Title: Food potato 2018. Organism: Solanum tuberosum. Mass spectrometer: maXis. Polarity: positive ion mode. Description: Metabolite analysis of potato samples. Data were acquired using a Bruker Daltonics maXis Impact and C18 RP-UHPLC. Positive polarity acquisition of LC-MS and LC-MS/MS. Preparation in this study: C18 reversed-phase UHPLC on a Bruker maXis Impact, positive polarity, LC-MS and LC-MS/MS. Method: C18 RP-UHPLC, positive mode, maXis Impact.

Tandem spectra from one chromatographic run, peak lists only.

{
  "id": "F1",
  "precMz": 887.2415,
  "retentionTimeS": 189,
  "mz": [271.0536, 272.0571, 273.0590, 433.1032, 434.1067, 725.1919, 726.1956, 727.1979, 887.2413],
  "intensity": [100, 17, 2, 14, 3, 21, 9, 2, 7]
}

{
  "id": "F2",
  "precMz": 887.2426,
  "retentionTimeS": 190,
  "mz": [271.0541, 272.0575, 273.0599, 433.1045, 434.1076, 725.1931, 726.1969, 727.1996, 887.2427],
  "intensity": [100, 17, 2, 13, 3, 19, 8, 2, 7]
}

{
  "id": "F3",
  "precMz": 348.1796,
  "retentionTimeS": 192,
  "mz": [112.1093, 123.0412, 124.0447, 129.1357, 137.0567, 165.0510, 222.1078, 223.1113, 293.1799, 294.1837],
  "intensity": [5, 100, 7, 4, 5, 12, 72, 9, 23, 4]
}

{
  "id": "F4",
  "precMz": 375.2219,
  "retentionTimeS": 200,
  "mz": [84.0785, 86.0939, 127.0823, 129.0983, 136.0713, 141.0973, 146.0552, 152.0655, 186.1178, 273.1158],
  "intensity": [19, 20, 20, 100, 49, 22, 18, 12, 17, 11]
}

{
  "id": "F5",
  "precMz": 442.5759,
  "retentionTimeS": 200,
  "mz": [70.0644, 84.0786, 86.0937, 110.0671, 120.0782, 129.0984, 136.0714, 181.0937, 183.1083, 201.1181],
  "intensity": [15, 27, 27, 24, 24, 100, 48, 14, 12, 12]
}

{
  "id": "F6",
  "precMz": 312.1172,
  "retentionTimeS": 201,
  "mz": [89.0366, 117.0311, 118.0329, 134.0330, 145.0249, 146.0286, 149.0563, 150.0603, 177.0508, 178.0530],
  "intensity": [4, 22, 2, 4, 100, 8, 22, 2, 96, 9]
}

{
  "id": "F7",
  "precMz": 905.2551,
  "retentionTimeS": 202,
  "mz": [121.0257, 147.0408, 148.0436, 271.0546, 275.0859, 289.0651, 290.0683, 293.0962, 294.0998, 433.1057],
  "intensity": [32, 100, 10, 53, 51, 89, 17, 70, 11, 10]
}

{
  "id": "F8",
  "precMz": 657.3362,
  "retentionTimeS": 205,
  "mz": [129.0994, 201.0507, 323.0859, 324.0894, 362.0959, 458.1517, 459.1539, 486.1460, 487.1499, 657.3373],
  "intensity": [21, 36, 100, 21, 7, 19, 7, 29, 10, 16]
}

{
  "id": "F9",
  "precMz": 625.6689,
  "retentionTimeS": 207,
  "mz": [120.0790, 129.0996, 136.0727, 233.1257, 539.9984, 540.9999, 558.0083, 622.0202, 623.0226, 624.0234],
  "intensity": [21, 20, 12, 8, 15, 8, 6, 100, 84, 15]
}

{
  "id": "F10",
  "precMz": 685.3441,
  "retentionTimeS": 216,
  "mz": [136.0726, 199.1769, 233.0880, 250.1140, 261.0830, 278.1085, 279.1110, 346.1705, 391.1908, 392.1945],
  "intensity": [30, 7, 10, 12, 12, 100, 17, 8, 38, 8]
}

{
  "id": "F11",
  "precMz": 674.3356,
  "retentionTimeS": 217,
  "mz": [130.0467, 136.0721, 147.0730, 200.0984, 260.1543, 263.1337, 271.1701, 299.1645, 343.1553, 360.1846],
  "intensity": [50, 32, 100, 71, 35, 31, 38, 33, 25, 55]
}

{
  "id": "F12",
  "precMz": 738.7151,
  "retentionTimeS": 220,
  "mz": [129.0990, 300.1136, 371.1492, 425.2316, 454.1850, 472.1964, 472.2796, 473.2820, 704.0271, 704.3610],
  "intensity": [10, 13, 10, 10, 9, 9, 100, 21, 10, 9]
}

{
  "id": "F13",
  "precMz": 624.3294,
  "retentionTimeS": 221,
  "mz": [120.0786, 129.0995, 166.0832, 185.1612, 253.1137, 326.1664, 448.2411, 539.9970, 570.3164, 622.0189],
  "intensity": [12, 10, 25, 13, 27, 13, 8, 12, 13, 100]
}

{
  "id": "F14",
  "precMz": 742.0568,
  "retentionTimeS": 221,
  "mz": [129.0991, 300.1135, 371.1504, 425.2332, 472.1964, 472.2801, 473.2833, 704.0273, 704.3615, 742.0555],
  "intensity": [11, 12, 9, 10, 8, 100, 25, 9, 10, 22]
}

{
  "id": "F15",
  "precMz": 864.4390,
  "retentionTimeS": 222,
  "mz": [185.1618, 213.1560, 227.0986, 326.1659, 701.8220, 702.3245, 702.8246, 758.3633, 758.8657, 864.4387],
  "intensity": [54, 97, 46, 29, 100, 84, 35, 32, 29, 30]
}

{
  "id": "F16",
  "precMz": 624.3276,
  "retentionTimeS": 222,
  "mz": [120.0780, 129.0997, 166.0827, 185.1617, 253.1131, 326.1651, 477.9816, 539.9968, 570.3149, 622.0176],
  "intensity": [5, 5, 9, 4, 9, 5, 4, 12, 5, 100]
}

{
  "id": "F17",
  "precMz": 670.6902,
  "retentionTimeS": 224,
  "mz": [86.0940, 120.0783, 129.0984, 136.0714, 157.1296, 183.1078, 185.1246, 197.1216, 201.1180, 229.1135],
  "intensity": [27, 62, 78, 38, 30, 30, 18, 28, 100, 24]
}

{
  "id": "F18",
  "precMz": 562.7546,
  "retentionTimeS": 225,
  "mz": [86.0941, 120.0778, 129.0988, 150.0540, 216.0915, 226.0766, 230.0712, 244.0877, 263.1353, 276.1646],
  "intensity": [21, 24, 100, 18, 47, 18, 27, 25, 22, 41]
}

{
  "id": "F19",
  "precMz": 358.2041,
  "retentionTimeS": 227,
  "mz": [86.0944, 110.0680, 111.0713, 129.0988, 143.1148, 156.0727, 223.1522, 240.1333, 251.1445, 266.1540],
  "intensity": [15, 100, 14, 43, 36, 58, 15, 13, 13, 15]
}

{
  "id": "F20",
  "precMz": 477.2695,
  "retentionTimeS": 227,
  "mz": [84.0785, 86.0941, 110.0697, 120.0781, 129.0993, 136.0723, 143.1152, 156.0732, 173.1265, 266.1551],
  "intensity": [20, 28, 100, 37, 64, 17, 32, 78, 15, 20]
}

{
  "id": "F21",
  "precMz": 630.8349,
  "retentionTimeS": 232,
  "mz": [86.0944, 120.0776, 129.0992, 166.0823, 253.1132, 307.0917, 325.1011, 326.1665, 351.0798, 352.0834],
  "intensity": [16, 18, 22, 22, 19, 16, 50, 15, 100, 16]
}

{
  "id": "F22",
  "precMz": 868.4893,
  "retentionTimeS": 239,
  "mz": [866.4733, 868.4899],
  "intensity": [17, 100]
}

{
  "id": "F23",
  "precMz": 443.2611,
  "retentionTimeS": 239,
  "mz": [71.0483, 85.0267, 129.0514, 147.0609, 396.3179, 398.3339, 399.3368, 400.3407],
  "intensity": [1, 6, 4, 1, 2, 100, 31, 4]
}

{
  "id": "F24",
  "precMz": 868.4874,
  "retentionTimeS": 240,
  "mz": [866.4719, 868.4890],
  "intensity": [2, 100]
}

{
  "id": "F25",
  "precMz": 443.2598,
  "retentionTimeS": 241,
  "mz": [71.0475, 85.0268, 129.0506, 147.0610, 398.3329, 399.3362, 400.3369],
  "intensity": [1, 6, 4, 2, 100, 31, 4]
}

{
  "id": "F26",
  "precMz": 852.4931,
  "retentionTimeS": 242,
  "mz": [850.4777, 852.4946],
  "intensity": [3, 100]
}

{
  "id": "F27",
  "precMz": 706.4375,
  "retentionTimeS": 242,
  "mz": [704.4182, 706.4377],
  "intensity": [1, 100]
}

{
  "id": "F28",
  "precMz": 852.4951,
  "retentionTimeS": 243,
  "mz": [852.4960, 852.8854, 852.9866],
  "intensity": [100, 3, 2]
}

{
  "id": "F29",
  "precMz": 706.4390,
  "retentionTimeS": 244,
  "mz": [120.0778, 129.0990, 136.0730, 205.0918, 222.1204, 263.1333, 321.1203, 333.1496, 704.4257, 706.4387],
  "intensity": [4, 2, 1, 1, 1, 1, 1, 1, 2, 100]
}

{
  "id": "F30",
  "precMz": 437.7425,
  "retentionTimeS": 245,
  "mz": [84.0799, 85.0265, 120.0777, 129.0520, 129.0987, 136.0727, 398.3348, 399.3400, 400.3421, 437.7366],
  "intensity": [6, 11, 5, 7, 8, 9, 100, 35, 5, 5]
}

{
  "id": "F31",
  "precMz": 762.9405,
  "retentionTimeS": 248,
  "mz": [86.0949, 169.0937, 173.1247, 187.1404, 215.1341, 245.1814, 252.1296, 270.1405, 514.3154, 631.8491],
  "intensity": [56, 45, 88, 50, 29, 51, 100, 79, 58, 27]
}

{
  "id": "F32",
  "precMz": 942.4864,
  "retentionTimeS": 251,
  "mz": [129.0994, 173.1247, 201.1197, 218.1453, 344.1913, 821.4775, 938.4960, 939.5001, 940.5006, 942.4868],
  "intensity": [21, 14, 10, 21, 9, 11, 24, 29, 11, 100]
}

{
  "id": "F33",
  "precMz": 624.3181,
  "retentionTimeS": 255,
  "mz": [120.0782, 129.0994, 173.1248, 217.1289, 245.1246, 344.1910, 477.9813, 539.9973, 558.0064, 622.0193],
  "intensity": [3, 4, 5, 3, 4, 3, 4, 11, 4, 100]
}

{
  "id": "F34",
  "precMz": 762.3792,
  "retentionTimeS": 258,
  "mz": [147.1090, 157.1304, 185.1248, 217.1289, 245.1236, 344.1911, 393.2417, 491.2589, 736.4261, 737.4303],
  "intensity": [17, 100, 61, 27, 37, 31, 24, 19, 40, 18]
}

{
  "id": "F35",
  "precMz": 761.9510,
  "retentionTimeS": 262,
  "mz": [86.0948, 120.0781, 129.0988, 155.0787, 173.1252, 229.1140, 245.1816, 268.1614, 276.1303, 512.3363],
  "intensity": [62, 100, 49, 71, 59, 76, 83, 83, 53, 82]
}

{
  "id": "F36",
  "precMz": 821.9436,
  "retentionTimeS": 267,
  "mz": [120.0780, 229.1136, 276.1291, 357.1714, 375.1802, 455.2487, 504.7807, 522.2469, 584.3316, 821.9427],
  "intensity": [78, 100, 73, 64, 64, 46, 43, 43, 53, 86]
}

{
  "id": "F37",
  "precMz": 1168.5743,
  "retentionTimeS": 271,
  "mz": [228.1302, 542.2482, 673.3776, 772.4440, 900.5009, 901.5038, 999.5681, 1000.5699, 1112.6512, 1168.5745],
  "intensity": [40, 30, 73, 41, 68, 28, 56, 27, 29, 100]
}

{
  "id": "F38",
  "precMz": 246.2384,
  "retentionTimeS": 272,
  "mz": [70.0646, 88.0727, 102.0877, 106.0853, 202.2133, 228.2249, 229.2334, 246.2386],
  "intensity": [5, 11, 4, 8, 6, 16, 4, 100]
}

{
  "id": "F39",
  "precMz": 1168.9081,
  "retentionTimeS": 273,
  "mz": [228.1302, 542.2479, 673.3773, 772.4443, 900.5038, 901.5020, 999.5691, 1000.5707, 1112.6526, 1168.9061],
  "intensity": [73, 46, 100, 52, 87, 36, 72, 36, 43, 57]
}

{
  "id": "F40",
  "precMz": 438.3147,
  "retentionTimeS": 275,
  "mz": [175.1169, 195.1345, 298.1954, 299.1984, 338.2272, 339.2303, 438.3155],
  "intensity": [5, 7, 57, 11, 100, 27, 59]
}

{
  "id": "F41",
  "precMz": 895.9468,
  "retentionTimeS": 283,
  "mz": [120.0772, 276.1304, 326.1643, 357.1719, 375.1815, 405.1711, 522.2465, 551.7673, 635.3300, 678.2991],
  "intensity": [89, 99, 69, 72, 100, 74, 75, 62, 58, 70]
}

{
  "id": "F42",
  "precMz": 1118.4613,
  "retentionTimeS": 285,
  "mz": [86.0951, 116.0681, 136.0723, 229.1505, 1113.7050, 1113.9567, 1114.2081, 1114.4585, 1114.7072, 1118.4604],
  "intensity": [19, 100, 20, 37, 20, 20, 22, 20, 18, 20]
}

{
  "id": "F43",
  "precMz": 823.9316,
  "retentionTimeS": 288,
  "mz": [120.0782, 185.1611, 213.1560, 229.1145, 244.0885, 258.1025, 276.1284, 357.1694, 375.1802, 570.2782],
  "intensity": [100, 52, 36, 83, 35, 38, 58, 52, 38, 35]
}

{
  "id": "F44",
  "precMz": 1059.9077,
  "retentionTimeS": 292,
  "mz": [171.1099, 183.1457, 211.1401, 227.0993, 270.1761, 284.1926, 326.1689, 1022.2103, 1022.5460, 1059.9044],
  "intensity": [5, 5, 5, 6, 11, 6, 5, 4, 4, 100]
}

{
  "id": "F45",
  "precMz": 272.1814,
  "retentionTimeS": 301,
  "mz": [109.0988, 125.0932, 135.0778, 137.0948, 139.0722, 149.1294, 151.1450, 167.1402, 191.1400, 195.1350],
  "intensity": [25, 10, 11, 16, 26, 31, 36, 30, 12, 100]
}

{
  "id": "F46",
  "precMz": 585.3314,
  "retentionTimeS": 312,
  "mz": [123.1148, 159.0621, 202.1048, 216.1195, 217.1234, 242.1363, 324.2092, 371.2125, 372.2144, 585.3325],
  "intensity": [16, 11, 8, 100, 14, 6, 7, 28, 4, 26]
}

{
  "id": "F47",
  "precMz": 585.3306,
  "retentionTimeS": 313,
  "mz": [86.0957, 123.1154, 129.0993, 136.0712, 159.0629, 176.0893, 216.1189, 217.1217, 242.1313, 585.3322],
  "intensity": [5, 15, 6, 6, 18, 5, 100, 10, 7, 16]
}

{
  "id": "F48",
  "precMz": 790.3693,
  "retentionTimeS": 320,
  "mz": [105.0679, 121.0624, 129.0520, 147.0625, 267.1180, 268.1221, 387.1746, 388.1777, 409.1562, 410.1597],
  "intensity": [30, 18, 5, 7, 15, 3, 37, 9, 100, 10]
}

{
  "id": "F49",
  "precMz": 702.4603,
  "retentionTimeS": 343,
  "mz": [60.0449, 129.0982, 262.2503, 280.2614, 281.2616, 298.2703, 299.2725, 316.2796, 317.2838, 318.2855],
  "intensity": [1, 1, 1, 13, 3, 17, 5, 100, 19, 4]
}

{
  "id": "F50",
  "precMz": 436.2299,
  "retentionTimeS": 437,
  "mz": [85.0633, 102.0905, 123.1138, 283.2588, 300.2858, 316.9872, 340.3185, 341.3186, 384.3463],
  "intensity": [5, 9, 6, 55, 13, 3, 100, 4, 4]
}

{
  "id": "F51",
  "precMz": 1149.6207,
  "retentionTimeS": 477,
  "mz": [162.0740, 261.0342, 298.2719, 534.4857, 552.4943, 553.4974, 554.5004, 598.1335, 599.1358, 1149.6210],
  "intensity": [9, 9, 3, 2, 100, 35, 8, 11, 2, 12]
}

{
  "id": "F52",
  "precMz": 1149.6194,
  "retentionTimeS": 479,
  "mz": [162.0748, 261.0342, 298.2712, 534.4859, 552.4939, 553.4971, 554.4995, 598.1295, 599.1381, 1149.6234],
  "intensity": [7, 8, 3, 1, 100, 38, 7, 12, 2, 11]
}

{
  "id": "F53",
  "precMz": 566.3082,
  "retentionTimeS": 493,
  "mz": [144.0645, 162.0746, 245.2236, 261.0327, 262.2506, 263.2511, 350.3034, 516.4728, 517.4764, 534.4820],
  "intensity": [11, 32, 6, 14, 100, 25, 4, 34, 14, 10]
}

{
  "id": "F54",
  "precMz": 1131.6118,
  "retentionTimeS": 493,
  "mz": [162.0742, 261.0343, 262.2501, 516.4727, 517.4780, 534.4842, 535.4866, 598.1324, 952.5324, 1131.6096],
  "intensity": [18, 20, 21, 46, 15, 100, 35, 25, 10, 20]
}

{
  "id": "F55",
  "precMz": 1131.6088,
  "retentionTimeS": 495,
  "mz": [162.0743, 261.0341, 262.2505, 516.4723, 517.4759, 534.4839, 535.4856, 598.1333, 952.5318, 1131.6084],
  "intensity": [18, 18, 21, 43, 15, 100, 39, 21, 11, 19]
}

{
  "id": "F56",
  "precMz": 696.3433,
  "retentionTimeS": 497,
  "mz": [393.0852, 525.1755, 581.2401, 582.2363, 637.3010, 638.3027, 639.3004, 659.2809, 660.2868],
  "intensity": [5, 5, 26, 10, 18, 10, 5, 100, 22]
}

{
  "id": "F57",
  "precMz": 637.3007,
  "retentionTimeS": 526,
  "mz": [133.0967, 147.1137, 161.1284, 337.0216, 363.1750, 393.0833, 394.0809, 449.1516, 469.1086, 637.3021],
  "intensity": [3, 6, 3, 13, 3, 27, 3, 6, 3, 100]
}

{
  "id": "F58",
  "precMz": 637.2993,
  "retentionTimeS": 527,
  "mz": [147.1171, 239.0508, 271.2044, 337.0189, 393.0839, 449.1451, 450.1515, 581.2414, 582.2371, 637.3007],
  "intensity": [3, 2, 2, 3, 4, 23, 4, 6, 3, 100]
}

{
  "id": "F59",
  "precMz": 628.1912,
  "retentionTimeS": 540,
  "mz": [223.0619, 225.0426, 281.0507, 285.0076, 299.0601, 355.0675, 356.0684, 357.0648, 359.0248, 371.0994],
  "intensity": [58, 23, 15, 38, 50, 100, 35, 18, 24, 22]
}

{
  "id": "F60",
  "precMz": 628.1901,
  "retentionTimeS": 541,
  "mz": [223.0611, 225.0412, 281.0500, 285.0091, 299.0621, 355.0692, 356.0670, 357.0664, 359.0280, 371.0962],
  "intensity": [58, 39, 23, 43, 50, 100, 42, 24, 24, 23]
}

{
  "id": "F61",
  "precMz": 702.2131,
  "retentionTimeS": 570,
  "mz": [223.0615, 225.0446, 281.0514, 285.0086, 299.0605, 355.0684, 356.0679, 357.0679, 359.0262, 371.0983],
  "intensity": [44, 20, 17, 33, 56, 100, 36, 18, 42, 19]
}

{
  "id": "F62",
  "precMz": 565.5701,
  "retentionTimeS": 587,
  "mz": [281.2919, 282.2777, 283.2822, 299.3049, 309.3217, 310.3095, 311.3105, 327.3352, 328.3388, 565.5621],
  "intensity": [19, 100, 20, 40, 20, 100, 24, 32, 10, 7]
}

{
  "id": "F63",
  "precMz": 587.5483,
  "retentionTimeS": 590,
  "mz": [558.0131, 587.5464],
  "intensity": [3, 100]
}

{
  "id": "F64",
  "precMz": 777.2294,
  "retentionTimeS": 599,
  "mz": [184.0708, 223.0620, 281.0486, 285.0093, 299.0605, 355.0684, 356.0686, 359.0259, 371.1010, 429.0859],
  "intensity": [28, 36, 21, 22, 60, 100, 32, 46, 40, 20]
}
